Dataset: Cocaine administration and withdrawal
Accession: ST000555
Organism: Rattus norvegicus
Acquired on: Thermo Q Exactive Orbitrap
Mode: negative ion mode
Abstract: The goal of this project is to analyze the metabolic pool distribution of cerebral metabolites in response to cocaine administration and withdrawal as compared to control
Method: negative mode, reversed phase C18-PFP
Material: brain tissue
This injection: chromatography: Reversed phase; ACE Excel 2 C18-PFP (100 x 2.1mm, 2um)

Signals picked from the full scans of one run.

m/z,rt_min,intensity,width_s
221.2,5.41,1.1e5,2
661.1,5.41,6.5e4,2
374.6,5.41,6.2e4,1
596.5,5.41,5.4e4,1
351.3,5.42,2.1e5,3
658.7,5.42,7.1e4,2
381.4,5.42,4.5e4,2
522.2,5.42,5.3e5,2
286.5,5.42,8.1e4,2
584.4,5.42,6.6e4,2
899.2,5.42,5.0e4,4
544.3,5.42,4.3e4,2
305.3,5.43,7.5e6,2
560.8,5.43,7.2e5,2
445.4,5.43,1.3e5,3
597.4,5.43,9.9e4,2
606.9,5.43,8.6e4,2
598.5,5.43,7.0e4,2
562.5,5.43,6.9e4,2
702.0,5.43,4.7e4,2
255.2,5.44,6.7e7,2
510.9,5.44,1.0e7,2
300.9,5.44,1.1e6,2
902.3,5.44,1.4e5,3
904.3,5.44,8.8e4,3
601.0,5.44,4.6e4,1
700.9,5.44,3.9e4,3
288.0,5.44,3.8e4,2
346.4,5.44,1.1e5,2
559.5,5.44,4.7e4,3
314.9,5.44,4.5e4,2
508.4,5.44,3.9e4,2
473.4,5.45,1.7e6,2
293.3,5.45,1.8e5,2
537.0,5.46,5.3e5,2
536.4,5.46,1.8e5,3
876.2,5.46,1.5e5,5
535.0,5.46,1.1e5,4
561.5,5.46,6.0e5,3
498.3,5.46,3.2e5,2
446.5,5.46,6.0e4,4
281.3,5.47,8.7e7,2
562.8,5.47,1.6e7,2
326.9,5.47,1.1e6,2
585.6,5.47,1.4e5,1
929.3,5.47,1.2e5,2
365.1,5.47,1.1e5,2
614.2,5.47,7.8e4,3
727.7,5.47,4.1e4,2
640.4,5.48,2.1e5,2
928.4,5.48,1.3e5,3
613.0,5.48,1.2e5,2
627.1,5.48,6.9e4,2
314.0,5.48,6.3e4,2
832.6,5.48,6.2e4,2
379.0,5.48,5.3e4,2
931.0,5.48,4.7e4,2
848.7,5.48,4.3e4,3
686.3,5.48,4.1e4,3
613.7,5.48,7.4e4,3
293.1,5.48,5.6e4,2
667.3,5.48,4.5e4,2
269.3,5.49,3.8e6,2
331.3,5.49,2.6e6,2
874.3,5.49,3.0e5,28
551.0,5.49,2.0e5,3
248.3,5.49,1.9e5,2
831.6,5.49,7.0e4,13
916.1,5.49,5.7e4,3
759.7,5.49,5.4e4,4
661.9,5.49,3.8e4,2
314.9,5.49,4.8e4,2
302.5,5.50,4.7e4,2
205.2,5.51,9.8e5,2
450.3,5.51,2.2e5,2
319.4,5.51,6.2e4,2
849.5,5.51,4.2e4,5
307.3,5.52,8.1e5,2
833.6,5.53,6.3e4,8
873.3,5.54,4.5e5,29
887.2,5.54,2.5e5,21
357.3,5.54,6.4e4,2
895.0,5.54,6.3e4,30
295.3,5.56,4.6e5,2
500.3,5.56,1.6e5,2
847.4,5.56,4.3e4,14
888.2,5.56,1.4e5,28
872.7,5.57,1.0e5,4
476.3,5.58,4.7e5,2
559.6,5.58,7.9e4,41
650.5,5.58,4.1e4,3
318.6,5.58,2.3e7,2
317.6,5.58,5.4e6,2
637.6,5.58,6.5e5,2
636.7,5.58,5.4e5,2
364.3,5.58,3.4e5,2
635.7,5.58,1.8e5,3
363.5,5.58,1.3e5,2
634.7,5.58,7.7e4,2
877.3,5.58,7.1e4,11
966.9,5.58,4.4e4,1
316.7,5.59,8.2e5,2
602.1,5.59,1.8e5,2
315.7,5.59,9.1e4,2
616.0,5.59,6.9e4,2
651.4,5.59,4.2e4,2
664.3,5.59,3.9e4,3
353.4,5.60,2.4e5,2
333.4,5.60,1.0e5,21
717.6,5.60,4.5e4,4
283.3,5.61,2.5e7,2
567.0,5.61,1.1e6,1
646.6,5.61,9.1e5,34
329.0,5.61,2.8e5,2
566.3,5.61,2.5e5,2
930.5,5.61,6.5e4,2
620.7,5.61,4.9e4,3
931.6,5.61,8.8e4,2
615.0,5.61,4.9e4,2
403.4,5.61,4.0e4,5
345.3,5.63,2.6e5,50
862.2,5.63,7.8e4,10
957.0,5.63,6.0e4,17
894.6,5.63,4.5e4,3
309.3,5.65,7.3e5,3
363.2,5.65,7.5e4,2
958.1,5.65,4.4e4,5
478.4,5.66,1.3e5,2
568.0,5.66,8.3e4,2
554.1,5.66,6.8e4,3
452.3,5.68,5.1e4,2
617.6,5.68,4.8e4,4
297.3,5.68,9.7e4,2
861.5,5.70,4.0e4,15
692.4,5.71,5.1e4,14
896.0,5.71,4.6e4,14
478.4,5.73,8.5e5,2
297.3,5.73,1.3e5,2
561.8,5.73,6.1e4,3
872.7,5.73,8.7e4,2
618.0,5.73,6.1e4,2
604.2,5.74,4.1e4,3
857.5,5.75,4.4e4,11
580.1,5.76,1.1e5,2
594.0,5.76,1.1e5,2
389.2,5.77,3.5e5,2
301.3,5.77,9.4e4,2
284.4,5.77,4.2e4,3
315.2,5.77,4.1e4,2
374.9,5.77,4.0e4,3
418.7,5.77,4.0e4,3
407.0,5.78,3.9e4,2
643.6,5.79,1.3e5,3
645.8,5.79,8.6e4,2
277.2,5.81,2.4e5,2
259.3,5.81,6.8e4,2
394.9,5.82,1.1e5,2
350.8,5.82,8.4e4,3
365.2,5.82,7.8e4,3
356.9,5.85,5.3e4,4
284.3,5.86,4.5e4,4
400.4,5.86,4.0e4,3
599.5,5.86,3.9e4,3
400.9,5.86,7.2e4,4
311.3,5.88,7.2e5,2
253.2,5.88,2.8e5,2
371.0,5.88,8.3e4,2
326.8,5.89,1.0e5,2
370.5,5.90,6.1e4,3
415.2,5.93,6.2e4,2
279.3,5.93,7.4e4,3
480.4,5.94,3.3e5,2
659.6,5.94,5.5e4,9
367.4,5.95,2.6e5,3
285.2,5.96,2.4e5,2
419.8,5.96,4.2e4,4
317.2,5.96,4.0e4,2
391.2,5.97,3.5e5,2
303.3,5.97,2.8e5,2
377.0,5.97,1.1e5,2
409.3,5.97,4.0e4,5
408.7,5.98,5.3e4,2
660.7,5.98,4.1e4,25
965.2,5.98,1.9e5,3
311.4,5.99,1.2e5,3
976.3,5.99,4.4e4,2
582.1,6.00,1.3e5,2
596.0,6.00,1.1e5,2
428.9,6.00,4.3e4,3
395.6,6.00,5.5e4,3
279.3,6.01,7.6e5,3
396.8,6.01,3.4e5,2
352.9,6.01,2.8e5,3
445.4,6.01,1.1e5,41
889.2,6.01,1.1e5,24
979.3,6.02,7.1e4,8
898.2,6.02,4.2e4,9
872.7,6.03,6.0e4,7
396.2,6.03,3.8e4,1
894.9,6.05,5.3e4,5
861.5,6.05,4.2e4,14
417.3,6.06,1.2e5,2
886.7,6.08,1.0e5,3
890.2,6.09,7.5e4,23
645.9,6.11,9.5e4,10
888.4,6.11,8.7e4,8
409.4,6.13,1.7e5,4
875.3,6.14,2.5e5,38
936.2,6.15,4.3e4,5
902.3,6.15,6.4e4,17
925.2,6.16,1.7e5,4
901.3,6.16,4.4e4,32
687.7,6.16,4.1e4,11
958.7,6.16,4.0e4,3
886.1,6.19,4.5e4,8
876.3,6.20,1.4e5,46
897.2,6.21,5.7e4,4
863.5,6.22,1.2e5,5
281.3,6.22,1.1e5,3
400.9,6.27,5.1e4,4
